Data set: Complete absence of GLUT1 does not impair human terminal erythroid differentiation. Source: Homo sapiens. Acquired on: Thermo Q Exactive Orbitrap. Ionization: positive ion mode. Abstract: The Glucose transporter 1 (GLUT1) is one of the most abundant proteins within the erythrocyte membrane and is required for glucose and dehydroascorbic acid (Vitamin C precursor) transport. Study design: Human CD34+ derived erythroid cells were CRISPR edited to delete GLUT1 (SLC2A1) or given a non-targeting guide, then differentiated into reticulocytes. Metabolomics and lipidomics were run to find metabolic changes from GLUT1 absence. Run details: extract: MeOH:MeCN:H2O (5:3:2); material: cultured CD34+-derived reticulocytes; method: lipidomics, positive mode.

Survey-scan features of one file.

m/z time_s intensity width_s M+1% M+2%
813.5209 103 4.9e5 4 47 -
482.4053 103 4.0e5 13 29 -
316.3210 103 3.6e5 6 - -
331.3106 103 3.1e5 5 - -
680.3765 103 2.5e5 5 - -
341.3525 103 2.4e5 5 - -
678.4337 103 2.4e5 7 50 -
583.3241 104 3.9e6 4 - -
601.3346 104 2.0e6 4 30 -
454.2927 104 1.6e6 4 23 -
341.3050 104 1.1e6 5 23 -
750.5255 104 3.5e5 5 43 -
375.7667 104 3.1e5 5 - -
504.3086 104 2.9e5 10 34 -
475.2974 106 2.1e6 4 - -
526.3142 106 1.7e6 4 27 -
624.3504 106 1.6e6 5 32 -
533.3504 106 1.4e6 4 - -
227.2230 106 9.1e5 61 14 -
552.3297 106 4.8e5 5 - -
277.1757 106 3.1e5 135 - -
438.3790 106 2.9e5 13 26 -
522.3556 107 4.7e6 5 29 5
256.2998 107 3.0e5 7 - -
480.3450 108 4.0e6 5 27 -
480.3090 108 1.0e6 8 26 -
530.3244 108 7.3e5 5 33 -
636.4233 108 4.3e5 5 39 -
850.5420 108 3.2e5 5 - -
482.3609 110 2.1e6 4 - -
360.3625 110 1.6e6 5 27 -
443.2101 110 9.6e5 4 - -
463.1308 110 2.2e5 4 - -
510.3558 111 2.5e6 7 27 5
650.4391 111 1.7e6 5 38 8
300.2898 112 9.4e5 5 19 -
562.3332 112 4.4e5 5 71 -
690.4575 112 3.3e5 4 - -
1123.6595 112 2.6e5 5 58 -
508.3766 114 1.2e6 4 31 -
438.2981 114 7.1e5 5 - -
608.3926 114 4.1e5 5 32 -
309.3263 115 2.3e6 5 20 -
494.3607 115 4.9e5 5 29 -
327.3005 115 4.4e5 4 - -
371.1014 115 3.7e5 5 26 -
428.3734 116 7.0e6 5 - -
694.4646 116 6.4e5 4 40 -
466.3296 116 3.3e5 5 - -
286.3103 117 1.3e6 6 19 -
270.3154 117 9.6e5 5 20 -
464.3136 117 8.5e5 5 - -
778.5581 117 2.2e5 5 49 -
551.3842 119 3.2e5 4 - -
496.4205 119 2.9e5 8 23 -
524.3707 120 1.2e8 5 30 6
546.3525 120 4.2e6 5 30 -
582.4236 120 3.8e6 5 - -
562.3265 120 1.5e6 5 - -
532.3396 120 8.8e5 6 34 -
430.3890 120 7.8e5 4 - -
622.4072 120 6.3e5 5 - -
506.3606 120 3.0e5 4 - -
184.0731 120 2.9e5 8 - -
259.1690 120 2.9e5 5 - -
850.5796 120 2.6e5 9 53 16
452.3946 120 2.3e5 8 27 -
808.5685 121 4.7e6 5 49 -
703.5377 121 4.0e5 4 - -
830.5517 121 3.0e5 6 51 -
674.4621 123 1.7e7 5 43 -
715.4884 123 7.2e6 4 - -
482.3240 123 3.4e6 5 25 -
256.2633 123 1.5e6 10 16 -
580.3606 123 1.0e6 4 - -
717.4947 123 8.6e5 5 - -
267.1225 123 7.4e5 6 - -
550.3870 123 2.8e5 6 - -
412.3896 124 1.2e6 8 25 3
354.3365 124 5.5e5 6 23 -
664.4546 124 4.5e5 7 43 -
336.3260 124 3.8e5 8 24 -
806.5534 124 3.1e5 9 45 -
834.5848 125 4.5e5 22 52 -
430.2712 125 3.7e5 4 29 -
431.0684 125 2.2e5 6 - -
510.3923 127 2.9e6 4 - -
678.4705 127 9.5e5 8 41 -
508.3766 127 8.7e5 5 29 -
788.5433 127 6.6e5 8 44 -
371.1014 127 4.1e5 5 27 -
554.1763 127 3.8e5 5 46 -
792.5731 127 3.5e5 5 47 21
822.5852 127 3.1e5 7 47 -
538.3871 128 6.9e5 7 31 -
564.3664 128 6.3e5 5 - -
468.3465 129 9.0e5 4 - -
466.3295 130 7.0e6 4 25 -
692.4860 130 3.4e5 5 42 -
878.6111 132 5.4e5 8 50 16
832.5690 133 2.6e5 17 49 -
836.6007 134 4.4e6 5 50 14
594.4132 134 1.0e6 5 34 -
760.5484 134 2.7e5 8 51 -
876.5955 134 2.3e5 10 49 -
363.2530 134 2.3e5 8 26 -
552.4026 136 3.5e5 5 - -
790.5586 137 3.4e6 7 47 13
608.4286 137 3.2e5 7 - -
284.2948 138 2.1e6 5 20 -
628.1946 138 7.2e5 4 59 35
816.5740 140 1.6e6 8 48 -
669.2211 140 5.9e5 4 - -
401.3412 141 2.6e7 5 30 4
367.3359 141 4.8e6 5 30 -
788.5430 141 1.3e6 7 46 -
385.3464 141 1.1e6 5 31 -
459.3943 141 6.7e5 5 30 -
592.4331 141 2.8e5 5 34 -
519.3433 141 2.6e5 7 - -
622.4439 142 1.6e6 5 36 -
804.5739 142 5.4e5 10 50 13
381.2975 142 2.8e5 5 - -
860.5996 145 5.2e5 10 51 -
492.4046 145 5.0e5 5 31 -
648.4594 145 4.6e5 5 38 10
814.5583 145 4.5e5 9 47 -
415.3567 145 3.5e5 4 - -
858.5844 146 4.3e5 21 49 -
403.3576 146 3.9e5 5 - -
802.5576 146 3.9e5 9 - -
754.5003 146 2.8e5 4 44 -
399.3256 146 2.5e5 6 - -
746.5316 146 2.2e5 6 47 -
391.2838 147 3.0e7 5 27 4
818.5892 147 1.1e7 6 50 15
449.3370 147 7.8e6 5 29 5
149.0232 147 6.4e6 5 9 -
383.3305 147 4.3e6 5 30 -
413.2657 147 3.7e6 5 25 -
279.1588 147 3.2e6 5 16 -
209.0807 147 2.9e6 5 13 -
191.0701 147 2.8e6 5 12 -
429.2398 147 1.5e6 5 27 9
167.0337 147 1.5e6 5 8 -
478.3888 147 1.5e6 5 32 -
436.3418 147 8.9e5 5 31 -
840.5722 147 6.4e5 6 54 -
770.5319 147 5.7e5 5 50 -
786.5269 147 4.2e5 5 44 -
251.1276 147 3.9e5 5 - -
418.3675 147 3.9e5 4 - -
758.5318 147 3.8e5 10 52 -
842.5890 147 2.6e5 18 51 -
691.5377 147 2.4e5 4 - -
261.1483 147 2.4e5 5 - -
728.5213 147 2.3e5 6 41 -
371.3153 149 3.4e6 5 25 -
636.4594 149 1.6e6 5 38 -
756.5525 149 1.1e6 10 44 -
744.5521 149 5.1e5 8 39 16
1007.6548 149 4.0e5 5 61 21
876.6421 149 3.9e5 6 61 -
606.4490 149 3.7e5 5 - -
429.3691 149 3.5e5 6 - -
312.3258 150 1.5e6 5 20 -
991.6608 150 7.5e5 5 66 -
950.6343 150 7.0e5 5 62 -
702.2127 150 6.8e5 5 59 49
796.5467 150 5.3e5 12 50 -
742.5371 150 4.9e5 9 47 -
368.4249 150 4.4e5 5 28 -
717.5537 150 2.5e5 5 41 -
774.5628 151 8.3e6 8 46 26
816.5739 151 3.1e6 8 51 -
832.6145 151 4.2e5 6 47 24
748.5479 151 2.9e5 8 39 -
782.5317 151 2.6e5 9 47 -
778.5857 151 2.3e5 9 - -
772.5479 152 7.8e6 8 47 -
844.6051 152 5.2e5 10 53 29
714.5064 152 3.5e5 6 - -
830.5972 152 2.9e5 9 - -
794.5301 152 2.4e5 8 - -
650.4750 154 6.7e6 4 40 -
338.3414 154 5.4e6 4 24 -
673.5274 154 1.1e6 5 40 -
758.5679 154 8.2e5 9 45 -
788.5782 154 6.5e5 9 44 24
337.2734 154 2.9e5 10 19 -
732.5169 154 2.8e5 5 42 -
832.5113 155 1.3e6 5 52 -
777.5818 155 8.5e5 9 - -
1047.6869 155 5.6e5 5 - -
786.5630 155 4.1e5 9 55 -
1007.6623 155 4.0e5 6 - -
798.5633 156 1.2e6 9 49 -
363.2890 156 2.6e5 9 29 -
809.5150 156 2.6e5 5 - -
838.5582 156 2.6e5 12 53 -
419.3152 158 3.0e6 6 27 5
132.1383 158 2.5e6 74 8 -
477.3686 158 1.2e6 6 32 5
153.1386 158 8.6e5 83 - -
784.5842 158 7.6e5 8 53 -
719.5690 158 6.3e5 5 45 -
788.5422 158 4.5e5 5 - -
760.5829 158 2.9e5 10 45 -
441.2972 158 2.3e5 8 30 -
734.5323 158 2.3e5 8 - -
934.6388 159 1.6e7 5 62 -
975.6652 159 1.0e7 5 65 -
802.5940 159 5.2e6 8 50 24
369.3514 159 1.3e6 6 32 -
834.5267 159 1.0e6 6 50 -
814.5584 159 3.9e5 8 51 -
339.2891 159 3.7e5 10 21 -
699.5425 159 3.4e5 5 45 -
599.5027 159 3.3e5 5 - -
687.5429 160 5.4e5 6 40 -
784.5113 160 5.2e5 5 - -
824.5780 160 3.8e5 10 49 -
675.5427 162 3.4e7 4 42 -
800.5786 162 3.6e6 8 52 -
860.6464 162 6.2e5 5 51 -
860.5425 162 5.5e5 5 55 -
858.6319 162 4.8e5 5 55 -
625.5183 162 4.3e5 6 - -
713.4982 162 2.9e5 4 - -
433.3309 162 2.7e5 6 28 -
810.5266 163 7.1e6 5 49 -
832.5088 163 3.8e5 5 - -
601.5182 163 2.8e5 4 - -
701.5582 164 3.1e7 5 44 -
798.5270 164 1.8e6 5 49 11
759.6111 164 7.5e5 4 48 -
786.5271 164 5.5e5 6 49 -
805.6121 164 5.4e5 9 27 -
771.6236 164 3.0e5 11 43 -
429.3722 165 3.6e6 6 - -
383.3303 165 1.9e6 5 31 -
778.5369 165 9.6e5 5 47 -
704.5218 165 3.0e5 6 - -
728.5214 165 2.5e5 9 - -
689.5582 167 1.9e7 5 43 -
754.5368 167 2.9e6 5 46 -
904.5892 167 1.6e6 4 - -
836.5421 167 1.4e6 8 54 -
862.5581 167 1.4e6 5 50 -
447.3463 167 4.7e5 6 33 -
577.5182 167 2.9e5 4 - -
640.1941 167 2.3e5 6 - -
812.5422 168 4.2e7 5 50 17
730.5373 168 2.9e6 8 45 -
627.5337 168 2.8e6 5 45 -
788.5428 168 2.6e6 5 47 14
834.5239 168 1.4e6 5 49 -
505.3995 168 5.3e5 6 29 -
1267.8326 168 4.8e5 10 84 36
854.5676 168 4.3e5 4 - -
728.5772 168 4.1e5 5 - -
737.4990 168 4.0e5 5 - -
736.4895 168 3.5e5 8 - -
519.3429 168 2.9e5 14 - -
341.3045 168 2.8e5 6 - -
830.5675 169 3.0e6 4 55 -
838.5573 169 1.9e6 5 48 -
715.5735 169 1.4e6 5 45 -
603.5335 169 3.8e5 5 - -
780.5521 170 1.3e7 5 49 -
462.1456 170 1.0e7 5 38 25
445.1191 170 7.0e6 5 38 20
768.5520 170 4.3e6 4 53 -
838.6048 170 4.3e6 5 52 -
761.6262 170 3.3e6 4 - -
826.6031 170 1.4e6 5 57 -
864.5729 170 6.8e5 4 55 -
429.0880 170 6.1e5 5 38 23
718.5371 170 4.5e5 6 40 -
489.1456 170 2.3e5 6 - -
703.5733 172 1.1e8 5 44 11
756.5521 172 8.3e6 6 49 -
788.5198 172 3.6e6 4 53 -
744.5521 172 2.9e6 5 45 -
725.5551 172 2.7e6 5 - -
706.5365 172 2.5e6 5 - -
815.6078 172 1.1e6 5 - -
629.5491 172 6.3e5 5 - -
714.5414 172 4.1e5 6 - -
906.6028 172 4.0e5 5 54 -
776.5812 172 3.1e5 5 - -
806.5673 173 4.2e7 5 52 -
732.5520 173 3.3e7 4 45 -
729.5889 173 2.0e7 4 45 -
864.6200 173 1.4e7 5 53 -
832.5826 173 1.0e7 5 53 -
790.6047 173 1.0e7 5 - -
764.5211 173 7.5e6 6 47 -
794.5668 173 4.0e6 5 45 -
770.5664 173 3.9e6 5 46 -
738.5053 173 3.7e6 4 46 -
890.6351 173 3.3e6 5 58 -
740.5569 173 2.3e6 5 54 -
752.5564 173 2.0e6 4 50 -
1251.8363 173 1.4e6 4 70 -
764.5567 173 1.4e6 4 - -
828.6186 173 1.3e6 5 48 -
714.5048 173 1.2e6 6 46 -
856.5818 173 7.5e5 6 - -
1208.7944 173 5.6e5 8 77 -
786.5045 173 4.2e5 9 - -
798.5627 173 4.2e5 4 - -
688.4904 173 2.5e5 5 - -
782.5671 174 3.4e8 4 49 -
840.6199 174 4.8e7 5 52 -
804.5490 174 6.5e6 4 50 -
717.5887 174 3.1e6 5 - -
820.5226 174 1.9e6 4 54 -
1210.8094 174 1.9e6 5 87 -
728.5573 174 1.1e6 5 - -
1226.8046 174 4.1e5 5 83 -
758.5676 175 2.3e8 5 47 -
816.6200 175 1.6e7 5 49 -
720.5519 175 2.2e6 8 40 -
754.5724 175 1.8e6 5 41 -
858.5984 175 1.3e6 5 66 -
752.5210 175 5.3e5 5 - -
762.5997 175 4.5e5 6 - -
798.5263 175 2.7e5 6 - -
827.6620 175 2.3e5 5 - -
740.5210 177 4.2e7 4 47 23
808.5826 177 3.7e7 5 53 -
746.5678 177 1.2e7 4 45 -
866.6344 177 4.7e6 8 55 -
790.5360 177 4.4e6 5 53 -
690.5051 177 1.3e6 4 - -
722.5108 177 9.4e5 5 - -
762.5035 177 9.3e5 8 - -
599.5021 177 8.4e5 6 - -
831.6914 177 6.9e5 6 - -
820.5811 177 5.3e5 8 - -
829.6773 177 4.8e5 5 - -
846.5360 177 2.6e5 6 - -
784.5806 178 1.1e8 6 48 13
766.5362 178 3.1e7 4 48 -
796.5824 178 1.8e7 5 51 19
842.6334 178 1.5e7 6 51 -
716.5213 178 6.6e6 5 42 -
834.5979 178 4.2e6 9 51 -
748.5262 178 1.7e6 6 57 -
132.1381 178 1.5e6 5 - -
830.6350 178 1.1e6 8 46 -
824.6257 178 1.0e6 4 - -
816.5537 178 7.9e5 5 - -
892.6509 178 6.1e5 6 54 -
153.1383 178 5.5e5 5 - -
743.6052 178 4.5e5 5 - -
768.5877 179 5.7e7 4 48 -
536.1644 179 5.0e7 4 51 32
734.5678 179 1.9e7 5 42 -
792.5879 179 1.1e7 5 51 -
731.6046 179 1.0e7 5 43 10
369.3508 179 1.0e7 5 31 4
772.5828 179 8.1e6 5 53 -
766.5723 179 7.8e6 4 51 -
826.6408 179 6.0e6 4 50 -
742.5726 179 4.4e6 5 44 -
718.5727 179 3.0e6 5 46 -
790.5711 179 1.3e6 6 49 -
850.6411 179 1.2e6 5 56 -
730.5721 179 1.2e6 5 39 -
860.6136 179 1.2e6 5 - -
822.5965 179 8.8e5 5 48 -
856.6480 179 3.8e5 6 36 -
757.5918 179 2.9e5 7 - -
876.6550 179 2.8e5 9 - -
736.5274 179 2.4e5 5 - -
760.5832 180 3.3e8 5 47 12
794.6034 180 6.4e7 4 54 -
818.6359 180 2.2e7 5 52 -
724.5260 180 1.1e7 4 43 19
744.5884 180 1.1e7 5 48 -
792.5507 180 3.1e6 6 50 -
184.0730 180 2.7e6 15 - -
754.5369 180 1.9e6 5 50 -
798.5395 180 1.7e6 4 - -
816.5858 180 1.1e6 5 56 -
802.6414 180 6.8e5 7 - -
738.5774 180 6.5e5 5 - -
190.1432 180 5.0e5 8 - -
730.5362 180 3.4e5 4 - -
800.5458 180 2.8e5 8 - -
807.6367 180 2.3e5 9 - -
810.5986 182 1.5e8 5 52 23
1194.8156 182 4.0e7 4 82 35
868.6517 182 1.6e7 4 56 26
852.6565 182 4.5e6 5 55 -
757.6206 182 2.7e6 5 46 -
732.5871 182 2.4e6 4 54 -
832.5821 182 2.3e6 5 55 -
